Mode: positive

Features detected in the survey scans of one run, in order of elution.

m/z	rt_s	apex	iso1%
220.023	5	6.4e3	-
232.927	5	7.0e3	-
279.089	7	7.9e3	-
165.046	7	8.4e3	-
220.020	7	6.4e3	-
215.089	7	7.8e3	-
194.152	8	6.5e3	-
274.965	8	5.2e3	-
218.148	8	1.8e4	-
231.907	8	6.5e3	-
273.951	8	1.5e4	-
316.050	9	7.7e3	-
232.927	11	7.0e3	-
215.092	11	8.1e3	-
218.971	12	5.1e3	-
165.044	13	8.0e3	-
231.907	13	5.6e3	-
273.951	14	1.5e4	-
279.092	14	7.8e3	-
272.933	14	6.3e3	-
220.023	16	7.5e3	-
295.116	16	1.2e4	14
265.143	17	1.4e4	-
220.020	17	7.2e3	-
305.147	17	7.1e3	-
259.140	17	5.7e3	-
267.139	17	5.7e3	-
129.135	17	3.3e4	9
112.109	17	2.3e4	7
146.163	17	2.0e4	-
245.231	18	1.3e4	-
303.109	18	1.2e4	20
187.054	18	2.6e4	16
126.995	18	8.5e3	-
182.091	18	6.2e3	-
186.033	18	5.6e3	-
308.219	18	5.3e3	-
202.627	18	5.2e3	-
223.987	18	4.0e4	-
171.098	18	2.6e4	17
151.033	18	2.4e4	-
82.012	18	2.3e4	14
169.043	18	1.8e4	-
198.938	18	1.4e4	-
146.026	18	1.3e4	-
255.938	18	1.3e4	-
149.951	18	1.2e4	-
178.119	18	9.6e3	-
234.144	18	8.6e3	-
341.191	18	8.4e3	-
262.007	18	8.2e3	-
206.616	18	8.0e3	-
168.563	18	7.9e3	20
168.022	18	7.5e3	-
323.091	18	7.2e3	-
300.074	18	6.0e3	-
195.085	18	5.6e3	-
210.593	18	5.5e3	-
73.529	18	5.0e3	-
204.131	19	2.0e4	-
239.966	19	1.5e4	-
398.215	19	1.1e4	-
244.162	19	7.0e3	-
84.078	19	3.8e4	-
309.163	19	1.0e4	-
188.172	19	6.9e3	-
427.150	19	3.8e4	-
389.019	19	3.0e4	-
404.993	19	2.9e4	-
288.920	19	2.9e4	-
169.092	19	2.5e4	-
489.119	19	1.7e4	-
505.091	19	1.1e4	-
375.138	19	8.3e3	-
304.894	20	3.1e4	-
494.977	20	2.9e4	-
200.039	20	2.8e4	-
479.002	20	2.8e4	-
320.869	20	2.5e4	-
630.953	20	1.8e4	-
614.977	20	1.5e4	-
275.036	20	1.4e4	-
440.868	20	1.3e4	-
459.101	20	1.3e4	-
698.938	20	1.2e4	-
360.997	20	1.1e4	-
291.010	20	1.1e4	-
682.966	20	1.1e4	-
424.894	20	1.1e4	-
663.063	20	1.0e4	-
456.843	20	9.9e3	-
646.921	20	9.2e3	-
178.056	20	9.1e3	-
564.961	20	7.4e3	-
189.157	20	7.3e3	-
556.947	20	6.9e3	-
576.844	20	5.6e3	-
471.133	20	5.2e3	-
494.809	20	3.8e4	-
666.826	20	3.2e4	-
514.876	20	3.1e4	-
682.799	20	2.9e4	-
734.815	20	2.8e4	-
578.937	20	2.7e4	-
582.863	20	2.6e4	-
326.886	20	2.6e4	-
430.914	20	2.2e4	-
106.948	20	2.1e4	-
371.031	20	2.0e4	-
362.925	20	1.8e4	-
374.972	20	1.7e4	-
650.851	20	1.6e4	-
426.823	20	1.6e4	-
124.920	20	1.5e4	-
531.014	20	1.4e4	-
718.838	20	1.4e4	-
310.911	20	1.2e4	-
351.988	20	1.0e4	-
590.967	20	9.6e3	-
548.821	20	8.7e3	-
714.912	20	8.3e3	-
367.964	20	8.2e3	-
355.057	20	7.9e3	-
411.009	20	7.9e3	-
498.903	20	7.5e3	-
90.974	20	6.4e3	-
571.925	20	5.9e3	-
580.936	20	5.8e3	-
555.952	20	5.0e3	-
231.985	20	2.4e4	-
387.005	20	1.9e4	-
197.098	20	1.2e4	-
179.088	20	8.5e3	-
239.918	21	3.4e4	-
151.950	21	2.0e4	-
192.996	21	1.4e4	-
212.849	21	6.9e3	-
196.876	21	1.8e4	-
180.902	21	1.7e4	-
298.062	21	1.4e4	-
164.928	21	1.3e4	-
177.021	21	8.5e3	-
156.074	21	3.5e4	-
158.090	21	3.1e4	-
110.069	21	2.9e4	-
169.985	21	1.9e4	-
358.185	21	1.8e4	-
353.051	21	1.7e4	-
162.953	21	1.3e4	-
337.169	21	1.1e4	-
169.056	21	1.0e4	-
304.158	21	1.0e4	-
238.042	21	1.0e4	-
185.958	21	9.8e3	-
333.178	21	9.7e3	-
348.959	21	9.5e3	-
137.067	21	7.1e3	-
468.919	21	6.8e3	-
321.922	21	6.3e3	-
290.143	21	6.1e3	-
385.029	21	5.9e3	-
363.967	21	5.5e3	-
157.105	21	5.0e3	-
291.126	22	2.2e4	-
124.997	22	1.4e4	-
326.013	22	1.3e4	-
332.988	22	8.6e3	-
341.987	22	8.4e3	-
192.022	22	5.9e3	-
320.971	22	5.7e3	-
311.004	22	5.1e3	-
289.942	22	5.1e3	-
159.074	22	2.4e4	-
283.017	22	2.2e4	-
84.042	22	1.8e4	-
126.019	22	1.1e4	-
221.184	22	1.0e4	-
298.991	22	6.6e3	-
257.000	22	6.3e3	-
489.112	22	5.6e3	-
270.064	22	5.3e3	-
324.046	22	7.7e3	-
253.007	22	6.3e3	-
80.971	22	5.9e3	-
414.975	22	5.8e3	-
543.134	22	2.3e4	18
114.063	22	1.7e4	-
292.103	22	1.1e4	-
136.045	22	7.6e3	-
235.018	22	5.2e3	-
310.110	22	5.0e3	-
146.115	23	3.4e4	-
465.052	23	3.4e4	-
689.213	23	1.6e4	25
228.975	23	1.3e4	-
298.051	23	1.3e4	-
274.090	23	9.8e3	-
244.078	23	7.8e3	-
705.183	23	7.4e3	-
487.028	23	6.5e3	-
